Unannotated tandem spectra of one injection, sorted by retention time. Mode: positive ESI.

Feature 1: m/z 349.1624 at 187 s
mz = [349.163, 347.182, 347.146, 212.132, 105.031, 154.999, 304.036, 151.054, 192.078, 211.130]
intensity = [100, 23, 14, 12, 12, 12, 12, 11, 10, 9]

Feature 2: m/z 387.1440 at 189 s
mz = [385.221, 337.107, 369.130, 197.115, 351.126, 291.106, 299.052, 228.071, 235.092, 367.222]
intensity = [100, 51, 42, 38, 37, 30, 29, 28, 28, 28]

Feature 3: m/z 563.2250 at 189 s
mz = [337.103, 338.108, 251.161, 249.115, 561.296, 335.181, 232.128, 276.158, 309.171, 418.115]
intensity = [100, 18, 16, 13, 11, 10, 9, 6, 5, 5]

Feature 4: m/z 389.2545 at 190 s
mz = [389.252, 387.187, 235.095, 387.219, 207.058, 282.085, 353.197, 320.071, 325.158, 149.093]
intensity = [100, 14, 8, 8, 8, 7, 6, 6, 6, 6]

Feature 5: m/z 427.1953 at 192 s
mz = [427.195, 425.214, 309.196, 180.109, 181.048, 173.130, 277.145, 285.016, 290.123, 335.056]
intensity = [100, 51, 19, 13, 13, 12, 12, 12, 11, 11]

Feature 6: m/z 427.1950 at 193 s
mz = [427.195, 425.215, 205.055, 265.104, 123.037, 373.245, 289.101, 317.202, 351.224, 341.715]
intensity = [100, 45, 9, 8, 7, 7, 6, 6, 6, 6]

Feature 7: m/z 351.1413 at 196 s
mz = [351.146, 349.206, 349.167, 291.116, 249.151, 153.088, 314.267, 233.120, 251.125, 297.095]
intensity = [100, 62, 38, 20, 13, 12, 11, 9, 9, 9]

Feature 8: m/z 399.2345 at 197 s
mz = [399.234, 397.220, 397.185, 381.269, 243.207, 365.206, 149.058, 381.123, 107.078, 191.064]
intensity = [100, 16, 13, 11, 8, 8, 8, 8, 7, 7]

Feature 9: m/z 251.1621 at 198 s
mz = [251.161, 235.133, 178.071, 226.975, 93.053, 191.095, 152.040, 233.148, 168.011, 111.037]
intensity = [100, 5, 4, 4, 3, 3, 3, 3, 3, 3]

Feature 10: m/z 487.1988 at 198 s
mz = [325.139, 485.232, 326.155, 325.197, 325.177, 225.145, 327.153, 267.116, 487.205, 211.138]
intensity = [100, 59, 28, 16, 16, 13, 12, 11, 11, 10]

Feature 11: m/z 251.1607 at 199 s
mz = [251.163, 193.031, 125.147, 234.150, 238.096, 229.109, 200.070, 235.065, 204.143, 198.087]
intensity = [100, 16, 13, 11, 9, 9, 8, 8, 8, 7]

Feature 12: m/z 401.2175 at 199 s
mz = [401.221, 149.058, 399.304, 125.092, 399.207, 384.208, 189.082, 175.099, 189.110, 89.057]
intensity = [100, 43, 33, 25, 14, 13, 13, 12, 11, 10]

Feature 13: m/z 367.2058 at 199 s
mz = [365.136, 367.207, 365.196, 365.236, 223.059, 177.127, 243.103, 244.105, 125.061, 267.123]
intensity = [100, 98, 40, 11, 8, 8, 8, 7, 6, 6]

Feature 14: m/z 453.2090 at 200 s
mz = [451.266, 453.211, 451.195, 393.234, 335.182, 149.093, 336.187, 450.220, 125.092, 450.267]
intensity = [100, 67, 18, 17, 16, 8, 7, 7, 6, 6]

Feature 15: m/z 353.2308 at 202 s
mz = [353.230, 351.214, 351.186, 235.087, 201.036, 351.142, 125.094, 139.082, 212.161, 243.127]
intensity = [100, 12, 5, 3, 3, 3, 2, 2, 2, 2]

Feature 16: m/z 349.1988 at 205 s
mz = [349.196, 347.148, 347.110, 173.115, 101.050, 109.099, 317.064, 333.162, 105.073, 189.090]
intensity = [100, 32, 9, 8, 6, 4, 4, 4, 4, 4]

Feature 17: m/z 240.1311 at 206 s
mz = [163.074, 105.029, 117.088, 164.077, 123.040]
intensity = [100, 23, 12, 7, 3]

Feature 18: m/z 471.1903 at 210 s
mz = [471.189, 261.111, 233.076, 227.058, 259.092, 468.261, 262.113, 175.110, 99.039, 227.130]
intensity = [100, 46, 32, 16, 14, 14, 12, 11, 10, 10]

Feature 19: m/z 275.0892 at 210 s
mz = [275.089, 149.130, 179.002, 273.061, 235.164, 239.159, 185.095, 224.062, 133.039, 246.087]
intensity = [100, 11, 7, 6, 6, 6, 6, 6, 6, 6]

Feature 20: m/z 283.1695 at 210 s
mz = [107.045, 189.125, 236.099, 133.062, 123.112, 154.043, 271.132, 171.048, 105.033, 268.001]
intensity = [100, 24, 21, 19, 16, 13, 13, 12, 12, 12]

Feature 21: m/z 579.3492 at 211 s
mz = [579.353, 577.330, 337.100, 267.157, 338.107, 262.115, 576.292, 419.252, 365.133, 577.263]
intensity = [100, 85, 39, 36, 26, 25, 22, 20, 17, 12]

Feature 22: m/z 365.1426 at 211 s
mz = [363.177, 244.096, 209.113, 363.213, 237.079, 245.152, 286.080, 363.252, 95.080, 317.172]
intensity = [100, 68, 63, 59, 52, 52, 46, 40, 37, 37]

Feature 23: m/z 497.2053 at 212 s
mz = [497.202, 259.092, 261.112, 377.153, 437.176, 495.295, 293.175, 285.065, 494.307, 260.099]
intensity = [100, 34, 29, 17, 13, 12, 9, 8, 7, 7]

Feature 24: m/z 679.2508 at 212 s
mz = [365.136, 337.104, 366.137, 351.219, 677.350, 353.228, 363.187, 338.106, 385.187, 579.366]
intensity = [100, 34, 32, 14, 12, 10, 8, 7, 7, 7]

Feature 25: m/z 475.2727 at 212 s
mz = [235.138, 236.130, 191.107, 473.254, 133.100, 262.107, 191.989, 415.251, 171.099, 249.139]
intensity = [100, 96, 87, 82, 80, 76, 73, 69, 67, 67]

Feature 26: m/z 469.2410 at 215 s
mz = [469.241, 467.224, 467.260, 164.076, 397.216, 211.090, 233.078, 467.322, 380.141, 350.186]
intensity = [100, 59, 26, 14, 12, 11, 10, 9, 9, 8]

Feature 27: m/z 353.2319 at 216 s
mz = [351.213, 277.090, 277.144, 263.048, 165.125, 299.158, 111.075, 123.074, 299.077, 333.206]
intensity = [100, 18, 15, 14, 12, 11, 10, 10, 10, 10]

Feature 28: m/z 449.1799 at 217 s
mz = [449.178, 429.244, 133.062, 447.242, 447.289, 411.227, 447.207, 290.159, 227.121, 259.152]
intensity = [100, 12, 12, 10, 8, 8, 6, 6, 5, 5]

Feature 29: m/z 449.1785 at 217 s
mz = [449.177, 429.250, 447.231, 241.139, 333.096, 411.246, 259.163, 227.133, 245.137, 447.273]
intensity = [100, 14, 10, 6, 6, 5, 5, 5, 5, 4]

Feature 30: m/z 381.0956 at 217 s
mz = [381.093, 233.077, 379.210, 379.177, 121.059, 223.167, 311.059, 203.153, 255.159, 347.188]
intensity = [100, 52, 33, 11, 10, 10, 8, 7, 7, 7]

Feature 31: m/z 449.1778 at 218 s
mz = [449.179, 447.234, 447.267, 333.093, 429.249, 241.149, 447.196, 133.063, 245.139, 191.143]
intensity = [100, 5, 5, 4, 4, 3, 2, 2, 2, 2]

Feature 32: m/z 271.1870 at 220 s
mz = [271.186, 140.054, 249.145, 253.208, 227.111, 233.081, 247.070, 190.092, 228.963, 179.033]
intensity = [100, 12, 11, 10, 9, 9, 9, 9, 9, 9]

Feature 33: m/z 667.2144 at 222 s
mz = [353.101, 337.107, 354.104, 338.106, 665.353, 665.427, 339.111, 184.085, 517.213, 355.111]
intensity = [100, 42, 26, 9, 3, 3, 2, 2, 2, 2]

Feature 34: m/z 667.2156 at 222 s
mz = [353.100, 337.105, 354.102, 665.381, 338.102, 149.059, 665.440, 227.144, 351.177, 609.258]
intensity = [100, 83, 28, 16, 15, 12, 10, 9, 8, 8]

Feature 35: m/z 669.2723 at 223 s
mz = [669.273, 353.101, 609.254, 337.107, 667.330, 610.252, 227.147, 353.196, 354.099, 550.215]
intensity = [100, 55, 45, 40, 15, 15, 10, 10, 9, 9]

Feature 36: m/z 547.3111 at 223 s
mz = [337.105, 529.304, 511.290, 233.078, 227.127, 373.221, 338.112, 387.216, 545.262, 359.212]
intensity = [100, 23, 16, 15, 15, 12, 12, 12, 11, 10]

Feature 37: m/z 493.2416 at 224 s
mz = [493.241, 491.292, 491.193, 461.284, 466.332, 490.244, 331.227, 351.157, 413.268, 319.207]
intensity = [100, 27, 7, 6, 6, 6, 6, 6, 5, 5]

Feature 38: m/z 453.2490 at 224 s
mz = [453.247, 451.262, 227.135, 209.129, 213.105, 149.057, 375.124, 99.067, 165.086, 143.104]
intensity = [100, 14, 9, 4, 4, 4, 4, 3, 3, 3]

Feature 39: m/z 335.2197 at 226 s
mz = [335.216, 333.191, 333.119, 164.108, 274.103, 285.095, 285.068, 98.971, 145.046, 247.165]
intensity = [100, 15, 9, 9, 8, 7, 7, 6, 6, 6]

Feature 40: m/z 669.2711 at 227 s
mz = [669.272, 609.253, 667.332, 337.100, 549.228, 610.255, 666.357, 667.378, 227.148, 227.118]
intensity = [100, 18, 9, 8, 7, 6, 5, 5, 5, 4]

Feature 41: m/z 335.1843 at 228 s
mz = [335.182, 333.167, 279.238, 280.232, 333.203, 189.118, 123.109, 235.067, 133.090, 159.090]
intensity = [100, 27, 16, 15, 14, 10, 10, 8, 8, 7]

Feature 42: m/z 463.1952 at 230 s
mz = [463.195, 461.283, 127.072, 125.062, 85.061, 205.080, 243.079, 125.093, 233.076, 341.155]
intensity = [100, 9, 7, 5, 5, 4, 4, 4, 4, 4]

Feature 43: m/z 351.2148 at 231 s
mz = [351.212, 349.194, 349.232, 265.102, 277.216, 261.078, 111.110, 314.176, 280.965, 285.189]
intensity = [100, 15, 11, 9, 7, 6, 6, 6, 6, 6]

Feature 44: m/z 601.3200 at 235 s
mz = [583.313, 227.128, 397.218, 413.220, 365.137, 599.325, 584.317, 337.108, 414.225, 415.242]
intensity = [100, 61, 61, 59, 36, 36, 31, 26, 25, 22]

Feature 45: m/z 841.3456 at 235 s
mz = [841.347, 781.326, 721.305, 782.336, 837.401, 839.386, 339.198, 399.210, 361.174, 279.173]
intensity = [100, 18, 10, 4, 3, 3, 3, 3, 3, 2]

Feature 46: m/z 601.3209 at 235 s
mz = [598.328, 599.330, 413.219, 227.127, 583.314, 365.139, 397.225, 337.102, 565.293, 584.315]
intensity = [100, 56, 55, 27, 25, 21, 17, 15, 15, 14]

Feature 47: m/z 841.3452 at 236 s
mz = [841.346, 781.324, 721.313, 782.327, 339.190, 722.308, 459.244, 486.593, 783.318, 661.297]
intensity = [100, 17, 7, 7, 4, 2, 2, 2, 2, 2]

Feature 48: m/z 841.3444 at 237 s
mz = [841.344, 781.319, 721.300, 782.334, 339.193, 722.305, 399.213, 481.222, 661.301, 279.177]
intensity = [100, 16, 6, 4, 3, 3, 3, 3, 3, 3]

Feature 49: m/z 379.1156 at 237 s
mz = [379.116, 377.247, 277.116, 225.109, 196.130, 107.042, 263.167, 286.085, 291.286, 336.156]
intensity = [100, 11, 10, 8, 7, 6, 6, 6, 6, 6]

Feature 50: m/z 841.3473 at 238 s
mz = [841.348, 781.324, 782.324, 721.308, 839.428, 481.219, 661.275, 783.337, 723.300, 837.450]
intensity = [100, 24, 10, 8, 4, 3, 3, 2, 2, 2]

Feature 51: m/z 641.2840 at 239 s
mz = [641.282, 453.180, 471.192, 639.336, 227.126, 454.184, 228.134, 263.082, 397.155, 622.368]
intensity = [100, 34, 22, 21, 9, 9, 8, 8, 8, 6]

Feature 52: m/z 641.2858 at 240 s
mz = [641.286, 453.188, 639.327, 453.255, 639.368, 227.134, 325.228, 470.219, 485.249, 357.206]
intensity = [100, 31, 15, 14, 14, 13, 9, 9, 9, 9]

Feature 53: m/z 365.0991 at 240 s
mz = [365.102, 180.987, 105.031, 363.208, 151.107, 162.977, 178.087, 257.070, 329.654, 311.106]
intensity = [100, 14, 7, 6, 4, 4, 4, 3, 3, 3]

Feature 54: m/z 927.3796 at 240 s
mz = [927.380, 867.367, 868.372, 807.348, 509.211, 923.494, 808.348, 365.215, 687.291, 747.322]
intensity = [100, 12, 6, 5, 4, 2, 2, 2, 2, 2]

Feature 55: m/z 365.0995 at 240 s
mz = [180.986, 198.997, 363.207, 255.064, 363.174, 263.175, 245.071, 162.977, 348.226, 300.870]
intensity = [100, 33, 31, 25, 25, 16, 15, 14, 14, 14]

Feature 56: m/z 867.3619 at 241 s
mz = [867.359, 807.354, 863.466, 437.194, 687.330, 449.254, 808.342, 406.206, 747.316, 865.486]
intensity = [100, 14, 6, 6, 5, 4, 4, 4, 4, 4]

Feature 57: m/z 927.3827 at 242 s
mz = [927.380, 867.365, 807.339, 868.362, 747.327, 808.337, 365.209, 687.302, 627.277, 869.374]
intensity = [100, 10, 6, 3, 3, 3, 2, 2, 1, 1]

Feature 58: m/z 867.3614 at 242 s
mz = [867.365, 807.348, 437.198, 627.278, 807.312, 509.216, 334.852, 421.278, 453.165, 453.240]
intensity = [100, 10, 9, 8, 7, 7, 6, 6, 6, 6]

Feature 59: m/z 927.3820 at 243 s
mz = [927.381, 867.364, 807.339, 868.369, 149.093, 337.123, 687.294, 848.771, 612.283, 567.254]
intensity = [100, 14, 6, 5, 2, 2, 2, 2, 2, 2]

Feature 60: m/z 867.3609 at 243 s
mz = [867.365, 807.355, 437.183, 511.337, 687.101, 184.074, 863.441, 305.181, 343.207, 445.089]
intensity = [100, 20, 11, 9, 8, 8, 7, 7, 7, 7]

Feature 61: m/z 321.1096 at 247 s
mz = [321.110, 257.193, 319.187, 166.100, 245.071, 261.063, 316.113, 127.075, 185.120, 276.188]
intensity = [100, 12, 11, 10, 10, 10, 10, 9, 9, 9]

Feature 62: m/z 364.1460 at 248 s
mz = [341.134, 163.079, 132.952, 323.122, 362.243, 249.154, 162.106, 286.069, 85.023, 358.097]
intensity = [100, 64, 63, 50, 45, 43, 42, 42, 39, 38]

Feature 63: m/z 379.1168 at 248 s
mz = [379.114, 377.227, 377.155, 348.195, 211.899, 311.123, 99.075, 285.051, 359.222, 377.322]
intensity = [100, 16, 7, 6, 6, 6, 5, 5, 5, 4]

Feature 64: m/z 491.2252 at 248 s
mz = [491.229, 489.283, 489.253, 149.096, 431.315, 174.088, 233.116, 315.189, 461.282, 301.178]
intensity = [100, 20, 19, 11, 11, 10, 10, 10, 10, 9]

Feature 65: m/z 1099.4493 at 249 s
mz = [1099.456, 1039.434, 979.415, 1040.438, 1041.429, 739.326, 919.362, 581.314, 682.227, 980.414]
intensity = [100, 12, 4, 3, 2, 2, 2, 2, 2, 2]

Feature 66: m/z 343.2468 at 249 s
mz = [105.029, 283.026, 149.057, 163.073, 239.000, 265.014, 284.028, 150.062, 212.981, 220.986]
intensity = [100, 80, 78, 25, 23, 13, 11, 10, 7, 7]

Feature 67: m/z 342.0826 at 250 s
mz = [149.057, 283.025, 105.029, 238.997, 342.082, 163.071, 265.013, 284.029, 285.028, 281.028]
intensity = [100, 97, 84, 18, 17, 14, 13, 13, 13, 9]

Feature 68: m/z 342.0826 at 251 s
mz = [149.057, 283.026, 105.029, 342.085, 265.015, 238.999, 212.983, 150.060, 284.028, 106.032]
intensity = [100, 88, 72, 18, 15, 14, 11, 10, 10, 8]

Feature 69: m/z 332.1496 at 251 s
mz = [149.057, 150.060, 105.029]
intensity = [100, 10, 8]

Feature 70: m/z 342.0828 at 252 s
mz = [149.057, 283.025, 105.029, 239.001, 265.014, 342.080, 340.112, 163.070, 281.034, 106.031]
intensity = [100, 84, 77, 16, 15, 15, 14, 12, 11, 10]

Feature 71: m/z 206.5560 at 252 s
mz = [105.030, 204.050, 195.046, 197.011, 200.982, 150.104, 106.032, 196.058, 131.963, 87.038]
intensity = [100, 24, 17, 15, 9, 5, 5, 5, 4, 4]

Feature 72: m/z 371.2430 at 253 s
mz = [371.243, 149.058, 189.112, 125.092, 171.098, 127.108, 369.380, 126.089, 325.330, 227.132]
intensity = [100, 33, 18, 12, 9, 9, 7, 4, 4, 3]

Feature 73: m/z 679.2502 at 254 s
mz = [365.134, 337.106, 366.140, 338.107, 677.444, 677.415, 363.122, 367.140, 365.213, 366.221]
intensity = [100, 64, 26, 7, 6, 6, 4, 4, 3, 2]

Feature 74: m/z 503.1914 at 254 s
mz = [149.057, 193.083, 150.060, 337.128, 293.102, 501.304, 501.355, 345.203, 99.040]
intensity = [100, 19, 13, 9, 8, 3, 3, 3, 2]

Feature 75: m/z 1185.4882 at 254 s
mz = [1185.491, 1125.469, 1126.476, 1065.456, 1005.412, 213.130, 1067.470, 1127.463, 765.335, 826.373]
intensity = [100, 6, 4, 3, 2, 2, 2, 2, 2, 1]

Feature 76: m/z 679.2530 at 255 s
mz = [365.136, 337.104, 366.137, 677.426, 338.107, 361.229, 365.232, 339.261, 362.237, 677.319]
intensity = [100, 57, 27, 11, 11, 10, 10, 7, 4, 3]

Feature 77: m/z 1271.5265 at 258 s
mz = [1271.525, 1211.508, 1151.482, 1091.470, 1212.495, 1213.479, 1152.490, 1261.306, 1170.267, 817.741]
intensity = [100, 6, 5, 4, 3, 2, 2, 2, 2, 2]

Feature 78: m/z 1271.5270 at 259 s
mz = [1271.527, 1211.501, 1151.465, 1212.493, 1215.506, 1092.460, 989.404, 685.811, 855.399, 645.395]
intensity = [100, 13, 5, 4, 3, 3, 2, 2, 2, 2]

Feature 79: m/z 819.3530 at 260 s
mz = [819.356, 699.300, 815.475, 759.351, 817.468, 816.455, 579.014, 797.413, 745.413, 352.682]
intensity = [100, 22, 21, 20, 16, 13, 13, 13, 12, 12]

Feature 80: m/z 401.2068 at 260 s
mz = [401.207, 345.147, 399.311, 345.172, 177.088, 381.139, 399.075, 111.112, 197.011, 319.185]
intensity = [100, 12, 8, 7, 4, 4, 4, 4, 4, 4]

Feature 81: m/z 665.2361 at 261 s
mz = [351.121, 337.105, 352.126, 338.106, 663.454, 333.207]
intensity = [100, 51, 19, 9, 4, 2]

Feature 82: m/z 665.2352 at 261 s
mz = [351.120, 337.104, 352.124, 338.107, 351.059, 353.130, 335.217]
intensity = [100, 87, 28, 16, 3, 2, 2]

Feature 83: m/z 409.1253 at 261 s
mz = [409.125, 407.147, 391.245, 228.126, 393.350, 135.108, 183.028, 357.147, 407.272, 263.081]
intensity = [100, 13, 8, 7, 6, 6, 5, 5, 5, 5]

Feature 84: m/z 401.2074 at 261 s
mz = [401.207, 399.316, 326.159, 163.074, 259.047, 399.287, 399.224, 195.143, 379.000, 385.243]
intensity = [100, 22, 21, 15, 14, 14, 12, 11, 11, 11]

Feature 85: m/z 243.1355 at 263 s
mz = [243.132, 158.108, 203.064, 229.170, 205.106, 221.077, 105.031, 115.961, 168.999, 99.074]
intensity = [100, 11, 10, 10, 9, 8, 7, 7, 7, 7]

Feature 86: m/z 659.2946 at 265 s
mz = [345.180, 346.183, 337.106, 338.114, 361.192, 657.397, 405.255, 656.391, 329.184, 623.392]
intensity = [100, 30, 17, 6, 4, 4, 3, 3, 3, 3]

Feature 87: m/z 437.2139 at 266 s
mz = [437.216, 180.992, 353.157, 435.270, 188.044, 267.022, 435.199, 334.667, 370.217, 179.152]
intensity = [100, 12, 11, 11, 10, 8, 8, 8, 8, 7]

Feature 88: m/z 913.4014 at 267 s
mz = [913.402, 909.550, 854.380, 911.552, 211.137, 531.358, 597.360, 357.161, 683.299, 298.174]
intensity = [100, 22, 20, 15, 13, 12, 12, 12, 12, 12]

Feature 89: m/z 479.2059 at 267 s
mz = [479.206, 477.298, 309.168, 477.250, 426.716, 293.216, 371.021, 182.083, 164.923, 393.211]
intensity = [100, 7, 5, 5, 5, 5, 4, 4, 4, 4]

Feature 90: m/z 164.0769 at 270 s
mz = [105.029, 164.078, 106.033, 136.121]
intensity = [100, 32, 5, 2]

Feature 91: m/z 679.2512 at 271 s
mz = [337.105, 365.136, 338.109, 366.139, 339.109, 677.404, 133.079, 676.411, 221.144, 367.142]
intensity = [100, 64, 25, 16, 4, 3, 2, 2, 2, 2]

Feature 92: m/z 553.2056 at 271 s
mz = [553.206, 149.057, 193.084, 551.323, 150.061, 551.576, 551.655, 133.084, 194.091, 333.090]
intensity = [100, 39, 9, 8, 6, 6, 4, 3, 3, 3]

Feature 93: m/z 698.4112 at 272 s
mz = [698.411, 696.756, 696.430, 696.074, 177.111, 337.099, 155.097, 133.082, 695.443, 210.121]
intensity = [100, 13, 10, 7, 6, 6, 6, 5, 5, 4]

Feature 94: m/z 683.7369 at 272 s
mz = [683.737, 365.139, 366.138, 680.466, 338.107, 681.750, 681.391, 221.136, 682.089, 337.101]
intensity = [100, 27, 22, 21, 19, 17, 13, 9, 8, 8]

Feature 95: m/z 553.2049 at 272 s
mz = [553.205, 551.323, 551.656, 333.095, 431.170, 388.308, 551.568, 133.085, 550.328, 177.109]
intensity = [100, 11, 8, 4, 3, 2, 2, 2, 2, 1]

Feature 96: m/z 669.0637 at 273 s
mz = [669.059, 667.066, 667.406, 666.724, 133.083, 177.111, 144.073, 495.261, 89.055, 666.439]
intensity = [100, 22, 19, 9, 8, 6, 6, 6, 5, 5]

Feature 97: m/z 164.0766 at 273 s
mz = [105.029, 164.077, 106.033]
intensity = [100, 40, 13]

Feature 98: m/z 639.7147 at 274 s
mz = [639.711, 637.366, 637.711, 638.046, 133.082, 177.110, 636.442, 163.074, 311.203, 188.101]
intensity = [100, 16, 13, 13, 13, 13, 10, 8, 7, 7]

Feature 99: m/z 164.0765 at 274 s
mz = [105.029, 164.077, 106.032]
intensity = [100, 37, 11]

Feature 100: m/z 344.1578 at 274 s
mz = [163.073, 105.029, 164.077]
intensity = [100, 14, 11]

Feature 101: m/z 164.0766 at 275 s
mz = [105.029, 164.077, 106.033]
intensity = [100, 33, 10]

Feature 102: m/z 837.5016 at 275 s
mz = [837.498, 835.019, 835.521, 834.492, 133.082, 89.055, 265.164, 221.137, 177.109, 247.205]
intensity = [100, 12, 11, 4, 4, 4, 3, 2, 2, 2]

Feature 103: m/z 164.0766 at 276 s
mz = [105.029, 164.076, 106.033]
intensity = [100, 27, 11]

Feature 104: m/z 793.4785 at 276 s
mz = [793.473, 791.494, 790.990, 133.083, 790.464, 177.109, 221.137, 89.054, 291.234, 247.208]
intensity = [100, 13, 13, 7, 6, 5, 4, 4, 3, 3]

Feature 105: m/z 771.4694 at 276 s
mz = [771.461, 768.973, 769.481, 133.083, 177.111, 768.455, 89.055, 291.232, 221.138, 247.208]
intensity = [100, 14, 9, 8, 6, 5, 4, 4, 4, 2]

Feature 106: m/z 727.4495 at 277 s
mz = [724.952, 725.455, 177.110, 133.082, 221.137, 724.428, 89.055, 291.232, 199.124, 265.165]
intensity = [100, 84, 67, 66, 45, 39, 32, 28, 25, 23]

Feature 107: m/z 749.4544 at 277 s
mz = [749.447, 746.967, 747.471, 133.083, 177.110, 746.437, 291.231, 221.136, 89.054, 199.124]
intensity = [100, 14, 10, 7, 7, 5, 5, 4, 3, 2]

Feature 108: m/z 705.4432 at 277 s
mz = [365.136, 366.140]
intensity = [100, 20]

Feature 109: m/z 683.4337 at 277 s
mz = [133.083, 177.110, 680.924, 681.432, 221.137, 291.230, 89.055, 243.150, 365.136, 680.394]
intensity = [100, 86, 86, 67, 63, 61, 49, 47, 41, 39]

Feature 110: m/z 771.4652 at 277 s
mz = [771.458, 769.479, 768.976, 133.082, 768.449, 177.108, 247.202, 265.163, 291.234, 221.138]
intensity = [100, 11, 11, 7, 4, 4, 3, 3, 3, 2]

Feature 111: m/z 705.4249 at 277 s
mz = [365.136, 705.422, 366.140, 702.941, 703.444, 133.083, 177.110, 221.137, 89.054]
intensity = [100, 68, 22, 10, 7, 4, 4, 3, 2]

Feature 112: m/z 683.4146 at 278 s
mz = [683.409, 680.927, 681.429, 177.110, 133.083, 89.054, 680.397, 291.232, 221.137, 366.142]
intensity = [100, 10, 6, 6, 5, 3, 3, 3, 3, 3]

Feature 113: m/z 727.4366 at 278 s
mz = [727.434, 724.957, 725.453, 133.083, 177.111, 724.432, 291.231, 89.054, 166.087, 265.162]
intensity = [100, 10, 9, 5, 4, 3, 2, 2, 2, 2]

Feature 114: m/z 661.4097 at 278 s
mz = [659.420, 658.914, 133.083, 177.111, 365.136, 89.055, 291.231, 221.136, 199.123, 658.390]
intensity = [100, 98, 90, 86, 62, 60, 52, 51, 35, 34]

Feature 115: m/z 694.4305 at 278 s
mz = [133.082, 691.393, 691.898, 89.055, 692.402, 291.232, 210.115, 254.141, 188.103, 276.154]
intensity = [100, 81, 54, 50, 46, 46, 42, 35, 34, 32]

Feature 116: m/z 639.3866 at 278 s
mz = [639.382, 636.903, 133.083, 637.404, 636.373, 177.110, 291.232, 89.055, 628.388, 221.139]
intensity = [100, 7, 5, 4, 4, 3, 3, 2, 2, 2]

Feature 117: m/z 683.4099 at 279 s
mz = [683.409, 680.932, 681.430, 133.082, 177.111, 365.138, 291.233, 366.142, 680.403, 221.139]
intensity = [100, 8, 6, 4, 4, 3, 2, 2, 2, 2]

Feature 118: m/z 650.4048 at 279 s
mz = [337.105, 133.082, 647.371, 647.872, 648.375, 166.088, 144.074, 177.110, 188.103, 291.230]
intensity = [100, 95, 82, 81, 66, 58, 55, 53, 51, 50]

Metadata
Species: Homo sapiens
MS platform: maXis
Material: skin
Clinical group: healthy
Project: DrugMetabolism
Tags: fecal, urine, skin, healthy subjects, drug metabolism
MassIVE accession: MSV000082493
